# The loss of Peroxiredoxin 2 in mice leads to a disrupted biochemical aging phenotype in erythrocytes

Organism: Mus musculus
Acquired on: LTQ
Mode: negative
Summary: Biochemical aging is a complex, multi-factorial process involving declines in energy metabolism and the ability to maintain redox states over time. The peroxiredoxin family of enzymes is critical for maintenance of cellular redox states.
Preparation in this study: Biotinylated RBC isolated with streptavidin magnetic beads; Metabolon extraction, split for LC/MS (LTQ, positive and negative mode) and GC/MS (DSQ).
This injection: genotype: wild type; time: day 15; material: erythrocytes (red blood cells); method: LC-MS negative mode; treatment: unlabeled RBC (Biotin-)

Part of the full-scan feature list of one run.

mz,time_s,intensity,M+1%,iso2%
553.6,42,2.8e4,-,-
353.8,42,2.6e4,-,-
213.1,42,2.6e4,-,-
578.8,42,2.4e4,-,-
368.7,42,2.4e4,-,-
391.8,42,2.4e4,-,-
691.7,42,2.2e4,-,-
554.6,42,2.1e4,-,-
590.6,42,2.0e4,60,-
751.5,42,2.0e4,60,-
674.2,42,2.0e4,-,-
721.7,42,1.9e4,-,-
224.1,42,1.9e4,-,-
683.4,42,1.8e4,-,-
592.6,42,1.8e4,-,-
256.7,42,1.8e4,-,-
167.2,42,1.8e4,-,-
534.5,42,1.7e4,-,-
700.0,42,1.7e4,-,-
775.1,42,1.7e4,-,-
638.3,42,1.7e4,-,-
759.1,42,1.6e4,-,-
735.4,42,1.6e4,-,-
183.2,42,1.6e4,-,-
817.6,42,1.6e4,-,-
186.1,43,1.2e6,7,3
286.0,43,1.3e5,11,15
395.1,43,4.8e4,24,-
231.1,43,4.3e4,-,-
372.1,43,4.1e4,-,-
369.8,43,4.1e4,34,-
268.0,43,4.0e4,-,-
385.8,43,3.1e4,41,-
124.1,43,2.9e4,-,-
284.8,43,2.9e4,-,-
556.6,43,2.5e4,52,-
409.9,43,2.2e4,-,-
608.8,43,2.2e4,-,-
778.7,43,2.1e4,-,-
853.6,43,1.9e4,54,-
122.1,43,1.9e4,-,-
394.0,43,1.8e4,-,-
800.2,43,1.8e4,-,-
712.0,43,1.8e4,-,-
715.4,43,1.6e4,-,-
455.0,43,1.6e4,-,-
313.8,43,1.6e4,-,-
411.1,43,6.3e4,39,-
469.7,43,3.7e4,-,-
184.2,43,2.8e4,-,-
616.8,43,2.6e4,-,-
594.8,43,2.5e4,59,-
578.5,43,2.4e4,-,-
636.5,43,2.4e4,-,-
507.6,43,2.3e4,-,-
510.9,43,2.2e4,-,-
432.8,43,2.2e4,-,-
549.9,43,2.1e4,-,-
494.8,43,2.1e4,-,-
555.0,43,2.1e4,-,-
726.5,43,1.9e4,-,-
509.7,43,1.9e4,-,-
600.7,43,1.7e4,-,-
719.6,43,1.7e4,-,-
842.7,43,1.6e4,-,-
485.6,44,2.5e4,-,-
671.8,44,2.1e4,-,-
493.8,44,1.9e4,-,-
407.8,44,1.8e4,-,-
307.9,44,5.3e4,-,-
128.2,44,1.7e4,-,-
328.2,45,3.2e4,-,-
306.1,46,1.7e5,15,-
173.1,46,4.9e4,-,-
344.0,46,2.7e4,-,-
355.1,46,3.9e4,28,14
130.2,46,2.2e4,-,-
346.1,47,5.5e4,21,4
354.3,47,2.0e4,-,-
149.1,47,2.0e4,-,-
107.0,47,1.1e5,-,-
207.8,47,3.0e4,14,17
225.7,47,1.9e4,-,-
228.0,49,2.2e5,14,8
457.1,49,2.6e4,24,14
311.9,49,2.3e4,-,-
273.8,49,1.9e4,26,-
327.9,49,1.8e4,-,-
113.1,50,2.6e4,-,-
263.9,57,6.9e4,11,2
127.2,60,2.0e4,12,-
151.1,67,3.8e5,7,6
302.8,67,1.6e4,21,13
455.0,71,6.7e4,23,13
135.1,73,2.9e4,-,-
168.0,77,7.7e4,11,-
661.8,79,2.7e5,24,4
218.1,84,6.1e4,13,3
133.2,85,8.5e5,8,-
194.8,85,2.3e4,17,-
178.9,85,3.0e4,11,-
138.1,91,6.3e4,13,-
121.1,104,6.2e4,-,-
435.0,107,7.3e4,27,8
122.3,113,2.0e4,-,-
435.0,113,4.0e4,30,11
240.1,113,3.1e4,19,-
172.1,114,6.0e5,9,1
233.7,114,1.8e4,11,-
217.9,114,1.7e4,-,-
345.0,114,1.6e4,16,4
171.3,114,6.2e4,-,-
208.2,129,1.8e6,12,2
253.9,129,7.5e4,-,-
625.8,129,4.6e4,38,11
417.0,129,2.3e5,32,6
416.2,129,5.4e4,-,-
359.1,132,3.3e4,21,3
123.0,159,7.9e4,-,-
178.1,166,1.9e4,-,-
213.0,171,6.4e4,-,-
274.8,171,4.2e4,8,-
198.1,174,2.6e6,10,-
200.1,174,8.1e5,10,1
396.8,174,1.5e5,28,-
398.8,174,9.3e4,19,23
259.7,174,4.9e4,22,-
243.8,174,4.4e4,21,-
261.7,174,2.1e4,-,-
234.0,174,1.7e4,17,-
226.1,184,1.6e4,-,-
242.0,188,4.5e5,14,-
244.0,188,4.3e5,10,1
486.7,188,3.6e4,33,-
484.7,188,2.5e4,-,-
488.7,188,2.2e4,21,5
143.2,218,4.7e4,-,-
106.5,228,2.2e4,-,-
281.2,228,4.3e4,-,-
150.1,237,2.0e4,-,-
242.2,238,1.7e4,-,-
158.3,242,4.5e6,8,1
157.4,242,6.1e5,-,-
204.1,242,3.5e4,22,8
314.9,242,2.5e4,-,-
156.5,243,6.1e4,-,-
143.2,245,5.1e5,10,-
604.1,246,2.1e4,-,-
253.1,255,1.9e4,-,-
122.4,255,1.8e4,-,-
512.2,262,8.5e4,25,10
229.0,262,3.2e4,15,-
145.0,266,4.8e4,-,-
347.9,267,4.6e4,19,-
211.2,273,2.6e4,-,-
106.4,273,2.7e4,-,-
157.2,276,1.3e5,-,-
293.1,279,1.8e5,16,4
243.2,280,3.7e5,13,2
305.1,284,4.7e4,18,5
424.8,288,8.4e4,10,4
362.9,288,4.2e4,17,-
311.1,288,3.9e4,27,-
299.3,290,1.6e4,20,19
122.4,290,1.7e4,-,-
313.2,291,3.6e4,23,-
190.3,295,7.1e6,10,1
189.5,295,1.8e6,-,-
236.1,295,5.9e4,11,-
381.1,295,4.5e4,20,7
188.5,295,1.7e5,-,-
380.2,295,2.5e4,-,-
235.1,295,2.3e4,-,-
187.4,296,2.3e4,-,-
257.3,296,2.2e4,25,-
171.2,297,9.0e4,-,-
297.2,297,9.2e4,13,-
645.0,300,2.2e4,61,-
339.3,300,2.9e4,18,-
474.7,301,6.4e4,12,-
412.9,301,3.0e4,14,-
106.1,301,1.8e4,-,-
257.3,302,2.4e4,20,-
407.4,303,2.4e4,31,-
211.2,304,2.3e4,-,-
279.2,304,7.9e4,19,-
271.2,304,7.2e4,14,6
339.2,305,1.1e5,29,-
377.7,306,2.9e4,33,-
341.3,307,2.2e4,34,23
277.1,307,5.6e5,18,-
338.7,307,2.4e5,12,-
194.1,307,4.4e4,17,-
185.2,307,3.9e4,-,-
337.7,307,3.3e4,-,-
353.3,308,1.9e4,34,-
249.2,308,1.8e5,17,-
310.8,308,1.5e5,-,-
149.1,308,5.7e4,-,-
301.0,308,2.3e4,19,-
